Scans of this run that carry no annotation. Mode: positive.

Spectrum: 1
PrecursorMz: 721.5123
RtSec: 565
moz: [59.060, 95.913, 99.938, 109.909, 206.883, 217.278, 276.925, 297.927, 323.910, 335.803, 335.971, 344.966, 397.281, 399.029, 400.833, 400.887, 424.827, 513.537, 547.749, 555.396, 626.811, 672.809, 701.126, 718.887]
rel_int: [100, 7, 8, 10, 53, 8, 7, 8, 8, 7, 8, 7, 31, 9, 13, 9, 10, 7, 8, 8, 21, 7, 8, 13]

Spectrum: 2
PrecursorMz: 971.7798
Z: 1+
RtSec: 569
moz: [45.046, 54.024, 56.954, 83.969, 103.992, 151.832, 153.844, 229.861, 235.978, 254.972, 263.229, 264.210, 274.959, 280.810, 282.216, 289.246, 337.279, 377.148, 379.963, 456.276, 521.025, 531.829, 624.536, 625.503, 649.523, 650.529, 651.526, 700.252, 712.242, 768.714, 775.587, 793.878, 820.789, 828.410, 887.300, 954.773]
rel_int: [100, 4, 4, 5, 4, 5, 7, 4, 4, 5, 5, 4, 4, 4, 4, 5, 5, 4, 4, 4, 5, 4, 6, 5, 11, 12, 5, 4, 4, 6, 4, 4, 4, 5, 4, 15]

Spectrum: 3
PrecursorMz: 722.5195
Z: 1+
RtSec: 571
moz: [59.061, 60.074, 60.887, 70.895, 144.114, 191.840, 244.022, 309.792, 342.658, 347.278, 349.401, 362.870, 383.232, 397.276, 427.102, 467.013, 469.291, 495.264, 495.703, 495.744, 527.718, 542.961, 551.310, 553.706, 607.378, 607.463, 632.013, 663.454, 664.744]
rel_int: [100, 20, 6, 9, 5, 5, 6, 6, 6, 13, 5, 6, 8, 24, 6, 6, 8, 6, 7, 5, 5, 6, 11, 10, 29, 12, 14, 11, 5]

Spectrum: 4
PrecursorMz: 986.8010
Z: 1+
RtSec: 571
moz: [59.059, 59.084, 60.085, 107.852, 186.232, 211.771, 227.229, 299.307, 318.342, 348.789, 372.400, 391.930, 421.412, 497.086, 521.966, 568.908, 599.083, 604.872, 605.680, 629.402, 634.543, 646.959, 653.885, 668.375, 743.185, 764.493, 767.764, 769.516, 794.735, 795.452, 908.729, 918.916, 935.573, 937.770, 951.274, 979.639]
rel_int: [100, 15, 23, 3, 3, 4, 4, 3, 3, 3, 3, 6, 4, 4, 6, 4, 4, 6, 4, 3, 3, 3, 4, 3, 5, 5, 4, 3, 3, 4, 4, 3, 3, 3, 4, 3]

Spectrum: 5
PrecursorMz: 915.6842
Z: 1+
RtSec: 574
moz: [57.089, 89.067, 167.805, 190.838, 202.959, 250.035, 263.863, 273.698, 334.877, 342.722, 473.316, 488.519, 531.190, 602.307, 603.140, 612.542, 616.695, 626.524, 638.021, 643.271, 705.346, 723.261, 761.000, 782.879, 795.692, 833.676, 858.262, 870.697, 901.903, 906.550, 915.688]
rel_int: [5, 16, 6, 5, 6, 6, 6, 6, 6, 6, 6, 5, 9, 6, 7, 6, 6, 9, 6, 5, 5, 6, 6, 7, 7, 6, 8, 5, 7, 5, 100]

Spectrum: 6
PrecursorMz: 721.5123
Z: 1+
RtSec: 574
moz: [41.974, 59.062, 99.892, 103.863, 136.025, 153.837, 175.222, 265.976, 283.258, 283.297, 377.758, 397.268, 421.778, 443.422, 463.490, 495.386, 497.254, 550.576, 567.003, 603.110, 612.456, 637.353, 663.440, 663.643, 714.944]
rel_int: [7, 100, 8, 9, 7, 7, 9, 7, 12, 7, 7, 7, 8, 9, 12, 14, 7, 9, 7, 7, 7, 13, 18, 9, 7]

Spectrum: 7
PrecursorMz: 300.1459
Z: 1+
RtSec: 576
moz: [81.083, 82.057, 83.043, 93.056, 106.065, 106.140, 107.069, 129.880, 129.905, 134.176, 196.022, 236.092, 236.143, 252.087, 252.138, 291.910, 295.868, 300.146]
rel_int: [4, 11, 3, 6, 100, 4, 8, 5, 3, 3, 5, 4, 2, 23, 5, 3, 3, 24]

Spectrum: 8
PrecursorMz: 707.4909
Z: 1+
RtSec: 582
moz: [45.045, 45.073, 45.957, 70.080, 113.953, 151.955, 191.021, 235.199, 278.848, 297.036, 311.249, 322.919, 351.338, 418.376, 427.329, 431.237, 439.215, 443.691, 447.219, 459.018, 491.050, 505.564, 511.182, 513.288, 607.407, 609.009, 618.955, 652.676, 656.213, 699.924, 707.492]
rel_int: [100, 18, 13, 24, 13, 13, 14, 13, 13, 13, 13, 13, 18, 32, 14, 14, 14, 13, 14, 31, 12, 14, 16, 18, 17, 40, 12, 12, 14, 12, 37]

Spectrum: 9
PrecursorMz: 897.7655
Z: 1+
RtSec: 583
moz: [45.044, 67.053, 69.066, 79.058, 94.075, 111.116, 132.081, 155.135, 177.151, 243.207, 290.066, 314.269, 315.283, 319.243, 335.271, 337.275, 484.001, 574.504, 575.500, 576.497, 580.520, 582.683, 582.829, 597.473, 599.506, 599.598, 600.506, 600.702, 601.502, 614.486, 624.509, 741.616, 748.496, 795.045, 880.719, 880.880]
rel_int: [100, 29, 20, 10, 23, 22, 10, 8, 9, 12, 14, 22, 8, 9, 17, 13, 17, 13, 28, 39, 11, 11, 9, 15, 57, 20, 20, 8, 11, 31, 30, 19, 17, 8, 15, 8]

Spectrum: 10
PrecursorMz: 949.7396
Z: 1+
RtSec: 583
moz: [45.045, 60.045, 81.071, 133.111, 200.861, 260.942, 282.188, 287.250, 300.192, 303.099, 313.287, 327.227, 339.293, 352.964, 359.000, 412.440, 436.401, 556.428, 609.545, 621.481, 623.517, 625.512, 645.465, 665.307, 733.508, 741.448, 799.505, 802.626, 823.739, 864.383, 915.740, 927.633, 931.748, 938.718, 943.021, 949.727]
rel_int: [34, 5, 3, 3, 2, 3, 2, 3, 5, 3, 5, 4, 4, 2, 5, 3, 2, 2, 6, 5, 5, 2, 6, 3, 4, 3, 3, 4, 3, 3, 4, 3, 3, 3, 3, 100]

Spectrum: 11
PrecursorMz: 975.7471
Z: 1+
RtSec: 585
moz: [44.930, 45.046, 46.041, 46.066, 59.072, 69.031, 122.075, 124.099, 147.911, 198.767, 205.974, 251.263, 369.286, 391.300, 392.770, 404.362, 415.795, 551.464, 575.187, 602.166, 647.499, 693.468, 710.758, 712.677, 739.527, 744.737, 756.586, 761.397, 765.381, 765.821, 767.146, 782.789, 858.893, 881.288, 885.780, 975.746]
rel_int: [3, 7, 13, 5, 4, 13, 4, 3, 3, 3, 3, 3, 4, 4, 3, 3, 4, 3, 3, 3, 11, 5, 4, 4, 3, 4, 3, 3, 4, 4, 3, 3, 3, 4, 4, 100]

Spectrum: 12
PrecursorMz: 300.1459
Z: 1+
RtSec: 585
moz: [45.037, 45.064, 62.002, 62.920, 93.058, 106.065, 106.120, 110.095, 123.090, 142.175, 147.025, 147.047, 152.046, 162.064, 171.892, 185.094, 235.816]
rel_int: [21, 5, 5, 5, 47, 100, 7, 9, 5, 5, 31, 16, 7, 26, 5, 8, 6]

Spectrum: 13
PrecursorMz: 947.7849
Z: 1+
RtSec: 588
moz: [45.047, 71.087, 81.075, 83.089, 95.086, 99.074, 117.064, 121.097, 133.102, 187.169, 211.145, 229.201, 241.204, 268.201, 287.237, 331.264, 337.265, 361.282, 364.285, 469.509, 503.398, 546.590, 598.480, 599.490, 600.515, 601.514, 623.482, 625.503, 625.538, 626.507, 647.499, 649.522, 649.595, 650.523, 869.036, 930.766]
rel_int: [28, 34, 51, 32, 67, 41, 81, 21, 36, 26, 23, 42, 21, 37, 50, 44, 53, 30, 28, 26, 40, 20, 32, 87, 47, 100, 27, 49, 43, 89, 32, 57, 32, 36, 20, 30]

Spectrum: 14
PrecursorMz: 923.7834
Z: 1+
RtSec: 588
moz: [45.045, 54.982, 81.068, 84.893, 88.028, 109.098, 134.115, 149.129, 210.811, 256.260, 289.254, 294.369, 295.316, 357.858, 382.064, 404.696, 523.401, 574.501, 575.480, 576.469, 576.521, 577.518, 578.520, 598.467, 599.496, 601.527, 602.506, 640.053, 648.527, 648.587, 688.470, 754.687, 843.176, 845.693, 886.873, 923.796]
rel_int: [100, 6, 7, 7, 10, 13, 14, 39, 6, 23, 21, 6, 15, 6, 6, 7, 8, 15, 17, 9, 17, 32, 27, 18, 6, 14, 7, 7, 22, 11, 11, 10, 6, 7, 7, 9]

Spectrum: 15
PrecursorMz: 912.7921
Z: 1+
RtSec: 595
moz: [59.061, 60.082, 84.024, 155.852, 161.015, 201.978, 261.842, 281.879, 296.056, 302.995, 326.138, 326.253, 332.873, 372.378, 406.026, 457.358, 469.239, 485.745, 495.044, 497.254, 541.116, 566.227, 591.586, 606.615, 609.758, 624.574, 644.946, 656.227, 719.883, 776.049, 826.794, 844.959, 845.945, 857.159, 859.734, 899.630]
rel_int: [100, 19, 5, 10, 6, 4, 4, 4, 4, 5, 5, 4, 10, 4, 4, 4, 4, 4, 5, 6, 4, 4, 4, 5, 5, 5, 5, 5, 4, 4, 6, 5, 6, 5, 4, 4]

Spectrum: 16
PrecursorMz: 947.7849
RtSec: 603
moz: [57.070, 69.046, 85.097, 95.086, 97.099, 105.068, 118.084, 119.089, 123.116, 158.099, 203.179, 204.172, 215.175, 239.250, 269.232, 272.242, 285.226, 287.241, 288.231, 313.287, 314.291, 315.267, 361.252, 393.288, 519.407, 572.425, 599.499, 623.495, 625.524, 626.526, 647.538, 673.524, 674.515, 738.259, 875.436, 888.739]
rel_int: [12, 100, 30, 21, 11, 18, 10, 9, 16, 9, 33, 9, 11, 15, 23, 10, 15, 31, 12, 18, 10, 10, 12, 14, 9, 10, 29, 10, 39, 42, 14, 22, 10, 10, 11, 13]

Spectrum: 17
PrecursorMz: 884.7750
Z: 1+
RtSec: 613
moz: [81.072, 81.096, 95.084, 117.064, 187.145, 245.210, 259.222, 287.235, 313.262, 317.881, 323.136, 325.278, 332.412, 343.882, 391.346, 446.102, 473.356, 477.763, 503.941, 562.624, 563.500, 563.592, 564.292, 565.516, 575.520, 622.533, 625.537, 627.405, 637.790, 637.862, 648.699, 663.422, 680.562, 693.628, 871.258, 884.766]
rel_int: [28, 14, 44, 28, 15, 27, 12, 31, 26, 12, 11, 32, 11, 12, 13, 12, 13, 12, 11, 12, 100, 11, 21, 19, 21, 12, 14, 14, 24, 15, 12, 13, 14, 13, 13, 13]

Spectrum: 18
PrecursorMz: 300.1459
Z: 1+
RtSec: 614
moz: [49.981, 51.078, 57.073, 77.040, 77.094, 80.050, 93.056, 93.087, 96.066, 106.065, 106.101, 114.041, 118.138, 118.992, 119.020, 177.969, 235.246, 236.128, 264.123, 270.095, 292.145, 297.690]
rel_int: [8, 7, 15, 15, 8, 85, 91, 22, 9, 100, 11, 8, 11, 9, 9, 9, 7, 8, 8, 10, 11, 23]

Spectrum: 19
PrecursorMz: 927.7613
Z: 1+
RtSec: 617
moz: [45.048, 45.063, 46.050, 81.065, 95.086, 123.122, 133.102, 156.139, 169.035, 230.190, 256.176, 265.238, 267.269, 271.250, 288.238, 289.247, 307.274, 338.260, 364.291, 449.492, 577.517, 585.479, 599.038, 601.505, 602.510, 603.523, 604.541, 610.512, 626.517, 627.522, 628.533, 629.538, 630.567, 655.561, 808.006, 912.164]
rel_int: [27, 21, 27, 24, 29, 56, 16, 17, 74, 41, 16, 21, 19, 25, 19, 54, 60, 14, 15, 23, 31, 15, 15, 61, 42, 39, 15, 15, 39, 100, 33, 82, 43, 42, 30, 15]

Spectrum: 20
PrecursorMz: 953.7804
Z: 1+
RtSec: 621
moz: [45.045, 69.068, 95.084, 95.108, 133.107, 135.127, 149.136, 161.125, 218.201, 297.198, 309.125, 315.268, 317.268, 338.266, 479.401, 577.502, 597.523, 601.502, 602.511, 603.521, 604.528, 623.493, 627.549, 630.542, 648.639, 649.544, 651.401, 651.538, 652.546, 653.551, 654.563, 655.566, 696.613, 935.767, 935.863, 936.792]
rel_int: [21, 39, 35, 27, 23, 42, 21, 21, 36, 43, 30, 36, 27, 22, 30, 37, 21, 26, 95, 67, 54, 30, 22, 23, 27, 27, 32, 40, 58, 100, 55, 54, 21, 48, 28, 42]

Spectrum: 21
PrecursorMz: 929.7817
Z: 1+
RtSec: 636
moz: [45.046, 74.069, 96.119, 100.112, 122.047, 137.172, 140.088, 147.109, 151.141, 151.175, 163.146, 183.995, 203.180, 221.233, 289.248, 297.937, 304.013, 312.226, 339.301, 353.239, 355.989, 465.872, 581.305, 602.508, 603.516, 606.542, 628.526, 629.542, 631.554, 631.610, 632.520, 647.501, 741.823, 809.869, 869.241, 911.812]
rel_int: [80, 14, 23, 12, 25, 13, 14, 15, 27, 14, 28, 14, 16, 15, 26, 14, 18, 41, 18, 31, 22, 14, 37, 22, 62, 16, 29, 100, 36, 25, 17, 22, 16, 12, 13, 21]

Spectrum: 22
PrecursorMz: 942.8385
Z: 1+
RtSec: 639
moz: [59.064, 60.081, 64.899, 81.088, 136.054, 160.090, 242.857, 243.123, 259.089, 281.802, 281.850, 310.813, 311.695, 312.832, 356.651, 364.409, 375.332, 393.212, 444.213, 484.668, 546.138, 584.931, 604.519, 628.000, 655.049, 669.594, 682.019, 692.045, 705.971, 715.780, 726.848, 746.570, 750.703, 820.935, 880.026, 936.831]
rel_int: [47, 100, 5, 6, 12, 5, 5, 7, 5, 5, 9, 5, 5, 6, 10, 12, 6, 6, 6, 7, 6, 7, 7, 7, 6, 5, 9, 5, 9, 6, 5, 5, 6, 10, 5, 7]

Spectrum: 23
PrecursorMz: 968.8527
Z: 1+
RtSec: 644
moz: [59.062, 59.088, 59.975, 60.081, 73.880, 156.059, 167.158, 202.844, 206.154, 269.944, 275.256, 282.731, 313.340, 359.043, 377.438, 386.306, 388.431, 550.932, 555.507, 575.643, 588.876, 597.790, 633.907, 641.467, 649.431, 689.699, 726.183, 763.934, 782.558, 816.717, 840.855, 858.520, 864.827, 929.732]
rel_int: [100, 8, 8, 55, 5, 4, 4, 4, 4, 4, 4, 4, 5, 10, 6, 4, 4, 5, 5, 4, 4, 4, 4, 6, 4, 6, 4, 4, 6, 4, 4, 4, 14, 5]

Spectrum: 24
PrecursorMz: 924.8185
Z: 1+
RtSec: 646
moz: [58.953, 81.080, 83.082, 95.050, 95.113, 120.895, 125.092, 135.116, 191.916, 213.166, 217.192, 320.824, 327.695, 355.244, 367.264, 395.299, 424.387, 471.385, 511.277, 517.398, 520.656, 577.504, 582.126, 602.532, 603.511, 608.793, 623.509, 623.569, 651.560, 653.282, 653.497, 671.905, 819.705, 867.721, 889.771, 889.990]
rel_int: [24, 32, 38, 26, 14, 18, 38, 16, 18, 20, 17, 14, 14, 19, 19, 17, 15, 15, 33, 17, 15, 16, 17, 26, 35, 22, 33, 23, 100, 14, 26, 16, 18, 18, 58, 15]

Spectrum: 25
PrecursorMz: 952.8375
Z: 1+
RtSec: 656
moz: [49.900, 59.047, 81.032, 102.865, 109.117, 119.084, 141.126, 143.141, 253.846, 262.773, 267.268, 287.230, 295.229, 322.950, 349.268, 377.297, 497.887, 520.363, 601.521, 603.518, 605.556, 610.908, 631.568, 636.903, 648.530, 648.845, 651.547, 655.568, 679.555, 679.633, 681.817, 735.782, 811.567, 917.800, 935.844, 952.846]
rel_int: [10, 32, 27, 10, 9, 24, 16, 10, 9, 9, 18, 15, 9, 10, 23, 25, 22, 15, 12, 28, 35, 9, 26, 9, 9, 9, 100, 9, 26, 10, 11, 10, 9, 26, 15, 15]

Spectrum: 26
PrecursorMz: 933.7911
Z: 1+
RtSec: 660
moz: [59.066, 74.068, 169.886, 182.993, 224.898, 240.909, 260.886, 263.220, 287.259, 287.695, 288.972, 305.891, 357.000, 362.983, 372.150, 372.689, 373.018, 412.837, 425.070, 455.039, 490.721, 526.485, 568.558, 576.303, 578.511, 629.000, 660.709, 676.809, 697.736, 753.682, 811.915, 817.520, 830.249, 869.817, 904.574, 933.796]
rel_int: [3, 6, 4, 3, 3, 3, 3, 11, 5, 3, 3, 3, 5, 3, 5, 3, 3, 3, 3, 3, 3, 3, 3, 4, 4, 3, 3, 3, 3, 5, 8, 6, 4, 3, 6, 100]

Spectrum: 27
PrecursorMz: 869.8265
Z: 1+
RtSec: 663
moz: [128.046, 133.983, 151.969, 155.917, 179.852, 194.985, 229.894, 253.244, 253.288, 268.262, 408.855, 412.149, 413.759, 440.487, 448.813, 475.773, 480.328, 480.932, 492.986, 569.043, 582.550, 582.655, 583.538, 584.566, 585.730, 630.513, 656.329, 657.095, 690.038, 725.549, 752.043, 810.750, 812.744, 823.861, 842.972, 849.601]
rel_int: [2, 4, 2, 4, 2, 4, 2, 5, 2, 3, 3, 2, 2, 2, 2, 2, 2, 3, 3, 2, 100, 10, 5, 17, 2, 2, 2, 3, 2, 3, 2, 2, 2, 4, 2, 2]

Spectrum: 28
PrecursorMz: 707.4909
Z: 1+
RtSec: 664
moz: [45.046, 45.066, 48.003, 136.018, 142.964, 237.002, 238.224, 255.734, 259.986, 261.081, 264.713, 266.079, 273.085, 293.254, 397.046, 424.223, 440.260, 467.325, 481.385, 521.255, 530.770, 544.839, 551.562, 560.279, 561.956, 563.741, 568.469, 571.898, 601.249, 643.556]
rel_int: [100, 18, 17, 14, 15, 17, 16, 17, 16, 22, 14, 14, 13, 14, 23, 15, 14, 17, 14, 25, 14, 15, 14, 20, 17, 14, 15, 14, 14, 16]

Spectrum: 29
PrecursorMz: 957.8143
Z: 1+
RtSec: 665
moz: [59.058, 81.031, 114.103, 129.019, 135.155, 138.044, 267.255, 313.279, 331.669, 352.825, 370.870, 402.688, 442.735, 444.503, 541.552, 605.548, 608.057, 627.531, 629.561, 642.715, 655.577, 656.588, 694.768, 703.211, 710.603, 731.486, 742.730, 754.517, 777.758, 781.033, 817.058, 869.028, 884.974, 904.268, 916.785, 927.071]
rel_int: [88, 100, 19, 34, 20, 22, 66, 23, 18, 26, 24, 19, 24, 30, 25, 75, 19, 23, 22, 27, 32, 21, 19, 22, 19, 26, 20, 18, 21, 20, 23, 20, 19, 18, 19, 20]

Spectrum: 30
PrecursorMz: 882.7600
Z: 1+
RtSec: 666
moz: [69.070, 81.071, 97.099, 118.138, 135.113, 145.031, 147.025, 159.154, 185.090, 317.195, 390.897, 415.092, 417.906, 424.091, 499.408, 563.687, 569.292, 574.539, 577.517, 579.603, 585.334, 589.558, 600.503, 626.514, 626.975, 628.941, 668.318, 676.420, 685.894, 781.481, 790.951, 843.273, 882.762]
rel_int: [8, 6, 6, 3, 7, 3, 6, 5, 9, 8, 3, 3, 3, 3, 4, 3, 4, 4, 9, 3, 3, 5, 3, 8, 3, 4, 3, 3, 3, 6, 4, 3, 100]

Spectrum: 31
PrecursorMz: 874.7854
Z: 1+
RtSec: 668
moz: [63.895, 67.056, 119.924, 168.831, 175.161, 213.244, 261.705, 263.221, 299.992, 305.379, 345.667, 454.376, 527.018, 556.983, 563.015, 575.502, 575.710, 577.158, 577.531, 580.629, 594.718, 601.520, 603.588, 636.836, 644.653, 671.453, 685.443, 687.143, 691.228, 721.763, 744.757, 789.552, 857.735, 857.839, 865.152, 874.777]
rel_int: [10, 9, 9, 10, 11, 8, 14, 18, 14, 8, 8, 10, 8, 10, 9, 93, 9, 8, 68, 15, 8, 71, 11, 9, 8, 8, 15, 8, 10, 8, 12, 9, 23, 18, 14, 100]

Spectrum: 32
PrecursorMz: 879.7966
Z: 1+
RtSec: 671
moz: [45.049, 45.073, 71.080, 71.098, 81.067, 90.972, 123.113, 140.101, 177.839, 236.048, 298.969, 331.250, 347.064, 352.974, 384.866, 423.171, 549.536, 564.519, 578.514, 578.591, 579.529, 591.514, 597.494, 604.140, 605.384, 605.534, 605.628, 606.545, 606.615, 654.712, 730.987, 768.720, 770.122, 794.629, 815.844, 846.478]
rel_int: [39, 20, 54, 27, 61, 75, 32, 17, 18, 20, 20, 18, 17, 20, 16, 18, 16, 20, 68, 16, 100, 30, 17, 18, 61, 55, 32, 26, 20, 19, 31, 18, 27, 24, 17, 21]

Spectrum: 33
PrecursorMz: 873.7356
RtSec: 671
moz: [60.936, 95.085, 212.002, 262.192, 264.725, 315.744, 342.828, 394.855, 443.545, 444.428, 448.094, 512.397, 561.370, 573.495, 574.473, 575.496, 576.515, 577.501, 577.549, 578.442, 599.420, 599.505, 600.910, 607.562, 658.317, 665.069, 690.701, 746.633, 831.887, 857.780, 873.745]
rel_int: [15, 43, 20, 18, 13, 18, 25, 24, 18, 13, 13, 30, 14, 19, 43, 97, 24, 21, 19, 16, 14, 19, 29, 13, 12, 13, 14, 13, 13, 18, 100]

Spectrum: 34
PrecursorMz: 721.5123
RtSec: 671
moz: [44.988, 46.030, 59.061, 160.203, 174.038, 182.814, 191.902, 262.298, 270.161, 302.305, 339.825, 392.130, 397.275, 437.356, 467.448, 504.092, 551.317, 585.429, 606.599, 622.261, 626.491, 670.576, 713.561, 714.805]
rel_int: [11, 9, 100, 16, 9, 9, 9, 10, 10, 11, 10, 20, 16, 18, 9, 10, 16, 40, 9, 10, 10, 9, 9, 9]

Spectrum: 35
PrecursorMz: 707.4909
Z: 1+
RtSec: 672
moz: [45.046, 159.136, 250.098, 261.980, 264.050, 318.670, 332.087, 349.239, 382.331, 403.195, 410.995, 417.014, 443.872, 475.981, 479.891, 495.255, 605.016, 621.631, 624.484, 663.475, 664.457, 683.247, 689.524, 705.666]
rel_int: [100, 4, 4, 4, 4, 4, 5, 4, 4, 6, 4, 4, 4, 4, 5, 9, 4, 5, 4, 7, 9, 6, 4, 4]

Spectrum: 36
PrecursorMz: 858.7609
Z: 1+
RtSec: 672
moz: [57.019, 90.087, 105.970, 151.021, 195.033, 234.155, 306.988, 319.100, 358.795, 396.247, 414.060, 437.745, 458.401, 465.042, 552.987, 573.488, 601.376, 614.604, 690.762, 696.662, 727.391, 733.445, 743.952, 745.190, 773.937, 779.477, 797.706, 808.298, 816.980, 847.732, 849.572]
rel_int: [33, 37, 40, 32, 93, 38, 49, 36, 34, 40, 70, 32, 35, 38, 32, 100, 40, 38, 34, 34, 32, 55, 37, 40, 40, 36, 32, 35, 34, 50, 32]

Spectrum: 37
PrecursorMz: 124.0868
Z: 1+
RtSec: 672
moz: [42.035, 79.878, 80.068, 83.087, 91.076, 100.116, 113.135]
rel_int: [100, 7, 6, 9, 15, 6, 7]

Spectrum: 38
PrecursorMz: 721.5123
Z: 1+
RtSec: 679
moz: [59.061, 83.082, 91.104, 103.034, 139.050, 278.306, 305.339, 329.031, 337.110, 396.258, 397.263, 424.938, 436.317, 441.696, 453.459, 454.806, 475.188, 495.833, 496.143, 497.319, 520.368, 551.347, 557.581, 599.069, 613.154, 638.195, 660.442, 671.187, 703.380]
rel_int: [100, 6, 6, 7, 6, 20, 6, 7, 6, 13, 14, 7, 6, 6, 6, 9, 8, 20, 6, 6, 6, 11, 6, 10, 6, 6, 6, 6, 7]

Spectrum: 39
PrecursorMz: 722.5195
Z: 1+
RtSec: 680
moz: [59.061, 142.858, 153.803, 225.749, 251.046, 251.090, 267.224, 292.322, 321.171, 348.971, 383.140, 398.253, 406.710, 407.973, 512.536, 522.441, 551.330, 553.411, 567.047, 577.550, 592.018, 599.801, 607.392, 639.604, 640.522, 650.648, 660.441, 663.447, 670.149, 701.775, 705.682, 712.443, 712.520]
rel_int: [100, 5, 5, 11, 27, 5, 5, 5, 6, 5, 9, 10, 5, 6, 5, 5, 11, 12, 5, 7, 5, 5, 14, 5, 5, 5, 5, 17, 7, 34, 5, 6, 5]

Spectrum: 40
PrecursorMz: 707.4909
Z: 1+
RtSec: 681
moz: [45.047, 73.106, 172.186, 182.885, 203.861, 249.998, 273.200, 283.040, 311.786, 354.789, 396.376, 400.030, 409.273, 439.176, 447.437, 464.892, 595.534, 607.369, 612.461, 628.567, 663.441, 670.725, 671.121, 681.958, 686.797, 693.512, 707.483]
rel_int: [100, 10, 6, 8, 5, 8, 5, 6, 6, 6, 6, 6, 10, 10, 5, 6, 5, 33, 17, 5, 15, 8, 5, 7, 6, 7, 11]

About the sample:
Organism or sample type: Rattus norvegicus
Method: lipidomics CSH MS/MS positive
Group: pooled sample per diet group
Treatment: control diet (Amioca starch, no resistant starch)
Material: plasma
Study: Metabolomics Workbench ST000343 - GNPS - Modification of metabolites by gut microbiota in response to diet
Accession: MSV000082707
